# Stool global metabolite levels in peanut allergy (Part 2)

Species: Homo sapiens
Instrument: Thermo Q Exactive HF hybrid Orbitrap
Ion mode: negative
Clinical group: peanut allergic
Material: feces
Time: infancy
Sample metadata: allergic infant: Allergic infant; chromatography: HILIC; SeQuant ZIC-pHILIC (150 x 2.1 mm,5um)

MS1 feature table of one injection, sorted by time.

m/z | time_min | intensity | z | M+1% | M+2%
77.7688 | 3.51 | 6.3e4 | - | - | -
77.8254 | 3.51 | 5.2e4 | - | - | -
274.1495 | 3.54 | 3.7e5 | - | - | -
260.0545 | 3.54 | 3.2e5 | - | - | -
180.0803 | 3.54 | 3.1e5 | - | - | -
238.5953 | 3.54 | 3.1e5 | - | - | -
407.2076 | 3.54 | 3.1e5 | - | - | -
475.1999 | 3.54 | 3.0e5 | - | - | -
257.1301 | 3.54 | 3.0e5 | - | - | -
363.1080 | 3.54 | 3.0e5 | - | - | -
625.3585 | 3.54 | 2.9e5 | - | - | -
327.1194 | 3.54 | 2.9e5 | - | - | -
233.0672 | 3.54 | 2.8e5 | - | - | -
242.1522 | 3.54 | 2.7e5 | - | - | -
311.1016 | 3.54 | 2.7e5 | 3 | 35 | -
287.1241 | 3.54 | 2.6e5 | - | - | -
358.1696 | 3.54 | 2.5e5 | - | - | -
279.5960 | 3.54 | 2.5e5 | - | - | -
236.0887 | 3.54 | 2.5e5 | - | - | -
282.1833 | 3.54 | 2.4e5 | - | - | -
453.2856 | 3.54 | 2.3e5 | - | - | -
208.0935 | 3.54 | 2.1e5 | - | - | -
179.0725 | 3.54 | 1.2e5 | - | - | -
449.2901 | 3.54 | 1.1e5 | - | - | -
465.2851 | 3.54 | 1.0e5 | - | - | -
509.3113 | 3.54 | 1.0e5 | - | - | -
215.0833 | 3.54 | 9.8e4 | - | - | -
441.2854 | 3.54 | 9.5e4 | - | - | -
369.2285 | 3.54 | 9.5e4 | - | - | -
409.2232 | 3.54 | 8.8e4 | - | - | -
250.1044 | 3.54 | 8.5e4 | - | - | -
197.0731 | 3.54 | 8.5e4 | - | - | -
387.2391 | 3.54 | 8.2e4 | - | - | -
186.1129 | 3.54 | 7.4e4 | - | - | -
367.1031 | 3.57 | 3.8e5 | - | - | -
553.3376 | 3.57 | 3.7e5 | - | - | -
419.2436 | 3.57 | 3.6e5 | - | - | -
384.1845 | 3.57 | 3.6e5 | - | - | -
255.0800 | 3.57 | 3.4e5 | - | - | -
507.1618 | 3.57 | 3.4e5 | - | - | -
219.1309 | 3.57 | 3.3e5 | - | - | -
291.1267 | 3.57 | 3.2e5 | - | - | -
330.1757 | 3.57 | 3.0e5 | - | - | -
258.6519 | 3.57 | 3.0e5 | - | - | -
113.2700 | 3.57 | 3.0e5 | - | - | -
240.0910 | 3.57 | 3.0e5 | - | - | -
381.2278 | 3.57 | 3.0e5 | - | - | -
483.2053 | 3.57 | 2.9e5 | - | - | -
257.6011 | 3.57 | 2.9e5 | - | - | -
304.1779 | 3.57 | 2.7e5 | - | - | -
244.1181 | 3.57 | 2.6e5 | - | - | -
202.1281 | 3.57 | 2.4e5 | - | - | -
353.1620 | 3.57 | 2.4e5 | - | - | -
229.0988 | 3.57 | 2.3e5 | - | - | -
467.3374 | 3.57 | 2.3e5 | - | - | -
300.1924 | 3.57 | 2.2e5 | - | - | -
355.2239 | 3.57 | 2.0e5 | - | - | -
330.2037 | 3.57 | 1.9e5 | - | - | -
599.2515 | 3.57 | 1.9e5 | - | - | -
294.1129 | 3.57 | 1.9e5 | - | - | -
333.0984 | 3.57 | 1.9e5 | - | - | -
259.6600 | 3.57 | 1.4e5 | - | - | -
245.1467 | 3.57 | 1.3e5 | - | - | -
107.8913 | 3.57 | 9.4e4 | - | - | -
120.0116 | 3.57 | 9.4e4 | - | - | -
86.3728 | 3.57 | 9.4e4 | - | - | -
96.2367 | 3.57 | 9.3e4 | - | - | -
439.2691 | 3.57 | 8.8e4 | - | - | -
138.0552 | 3.57 | 8.0e4 | - | - | -
77.7913 | 3.57 | 6.5e4 | - | - | -
70.7034 | 3.57 | 6.4e4 | - | - | -
77.7572 | 3.57 | 5.7e4 | - | - | -
77.9512 | 3.57 | 5.7e4 | - | - | -
451.3071 | 3.60 | 2.7e5 | - | - | -
360.1855 | 3.60 | 2.2e5 | - | - | -
283.1552 | 3.60 | 2.2e5 | - | - | -
169.0986 | 3.60 | 2.1e5 | - | - | -
468.2456 | 3.60 | 1.9e5 | - | - | -
539.2867 | 3.60 | 1.8e5 | - | - | -
459.1690 | 3.60 | 1.7e5 | - | - | -
364.1882 | 3.60 | 1.0e5 | - | - | -
509.2684 | 3.64 | 2.4e5 | 1 | 40 | -
389.1929 | 3.64 | 2.1e5 | - | - | -
464.1822 | 3.64 | 1.7e5 | - | - | -
511.2844 | 3.64 | 1.7e5 | - | - | -
266.1513 | 3.64 | 1.3e5 | - | - | -
312.1758 | 3.64 | 1.3e5 | - | - | -
169.7702 | 3.64 | 1.3e5 | - | - | -
130.0861 | 3.64 | 1.0e5 | - | - | -
261.1238 | 3.64 | 9.9e4 | - | - | -
532.2775 | 3.64 | 9.3e4 | - | - | -
93.0335 | 3.67 | 2.8e5 | - | - | -
164.0348 | 3.67 | 1.6e5 | - | - | -
291.1520 | 3.67 | 1.3e5 | 2 | 58 | -
537.2702 | 3.67 | 1.1e5 | - | - | -
223.0889 | 3.67 | 1.1e5 | - | - | -
112.9718 | 3.67 | 8.9e4 | - | - | -
91.0384 | 3.67 | 8.8e4 | - | - | -
199.0606 | 3.67 | 5.9e4 | - | - | -
485.2697 | 3.67 | 5.9e4 | - | - | -
